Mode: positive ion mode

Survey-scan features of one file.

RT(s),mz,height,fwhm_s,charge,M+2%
1014,638.644,2.9e1,3,-,-
1014,147.936,1.2e1,5,-,-
1014,706.679,2.0e1,4,-,-
1014,585.494,1.4e1,4,-,-
1014,573.508,1.4e1,6,-,-
1014,157.086,1.3e1,5,-,-
1014,752.679,5.1e0,5,-,-
1015,582.589,3.2e1,8,-,-
1015,648.642,3.1e1,7,-,-
1015,554.571,2.8e1,7,-,-
1015,652.661,2.4e1,4,-,-
1015,587.537,1.6e1,7,-,-
1015,170.103,1.2e1,4,-,-
1015,620.612,3.6e1,5,-,-
1015,552.543,3.4e1,3,-,-
1015,619.598,2.8e1,11,-,-
1015,730.719,1.7e1,7,-,-
1015,399.315,1.7e1,2,-,-
1015,707.496,9.1e0,6,-,-
1016,686.644,2.6e1,5,-,-
1016,563.529,1.9e1,5,-,-
1016,149.024,1.9e1,4,-,-
1016,603.565,1.8e1,6,-,-
1016,657.608,1.6e1,6,-,-
1016,598.611,1.1e1,5,-,-
1016,744.759,7.1e0,4,-,-
1016,184.988,7.1e0,11,-,-
1016,609.622,3.0e1,6,-,-
1016,536.520,2.3e1,4,-,-
1016,217.108,2.2e1,7,-,-
1016,542.569,1.2e1,6,-,-
1016,506.464,1.1e1,8,-,-
1017,624.646,2.7e1,5,-,-
1017,603.553,2.4e1,5,-,-
1017,548.518,2.0e1,4,-,-
1017,595.589,2.0e1,4,-,-
1017,414.285,1.9e1,4,-,-
1017,601.540,1.8e1,6,-,-
1017,620.605,3.4e1,4,-,-
1017,624.639,3.0e1,5,-,-
1017,655.587,1.7e1,6,-,-
1017,684.634,1.4e1,4,-,-
1017,561.525,1.4e1,5,-,-
1017,757.647,6.1e0,5,-,-
1018,552.552,3.1e1,6,-,-
1018,526.530,1.6e1,4,-,-
1018,100.508,4.1e0,6,-,-
1018,636.650,2.7e1,4,-,-
1018,392.303,1.9e1,5,-,-
1018,547.499,1.4e1,4,-,-
1018,712.661,6.1e0,3,-,-
1019,339.513,3.6e1,3,-,-
1019,374.311,3.0e1,3,-,-
1019,698.650,1.6e1,5,-,-
1019,249.174,1.6e1,5,-,-
1019,170.099,1.5e1,4,-,-
1019,611.517,9.1e0,4,-,-
1019,340.824,8.2e0,5,-,-
1020,175.154,2.7e1,3,-,-
1020,649.637,2.1e1,4,-,-
1020,602.565,1.7e1,4,-,-
1020,637.657,1.7e1,6,-,-
1020,643.593,1.3e1,4,-,-
1020,124.088,1.2e1,9,-,-
1021,650.666,2.5e1,5,-,-
1021,513.524,9.1e0,6,-,-
1021,696.660,1.1e1,4,-,-
1022,610.620,3.6e1,6,-,-
1022,562.541,3.2e1,3,-,-
1022,540.543,2.8e1,7,-,-
1022,512.508,1.8e1,4,-,-
1022,553.571,1.4e1,5,-,-
1022,484.505,9.1e0,4,-,-
1022,536.525,3.4e1,8,-,-
1022,582.596,3.2e1,6,-,-
1022,647.619,2.4e1,3,-,-
1022,645.614,2.2e1,8,-,-
1022,631.594,2.1e1,5,-,-
1022,689.653,1.5e1,5,-,-
1022,756.713,1.2e1,4,-,-
1023,618.594,3.1e1,6,-,-
1023,664.674,2.6e1,10,-,-
1023,563.529,1.9e1,3,-,-
1023,698.677,1.6e1,3,-,-
1023,556.594,1.5e1,6,-,-
1023,533.482,1.4e1,5,-,-
1023,507.454,1.3e1,7,-,-
1024,567.574,2.7e1,3,-,-
1024,577.541,2.6e1,6,-,-
1024,129.987,1.3e1,4,-,-
1024,534.507,2.9e1,14,-,-
1024,505.471,1.3e1,4,-,-
1024,359.243,1.3e1,3,-,-
1025,561.523,2.2e1,3,-,-
1025,681.648,2.0e1,5,-,-
1025,573.504,1.9e1,6,-,-
1025,684.641,1.7e1,6,-,-
1025,705.699,1.7e1,4,-,-
1025,679.706,1.3e1,4,-,-
1025,576.559,3.5e1,4,-,-
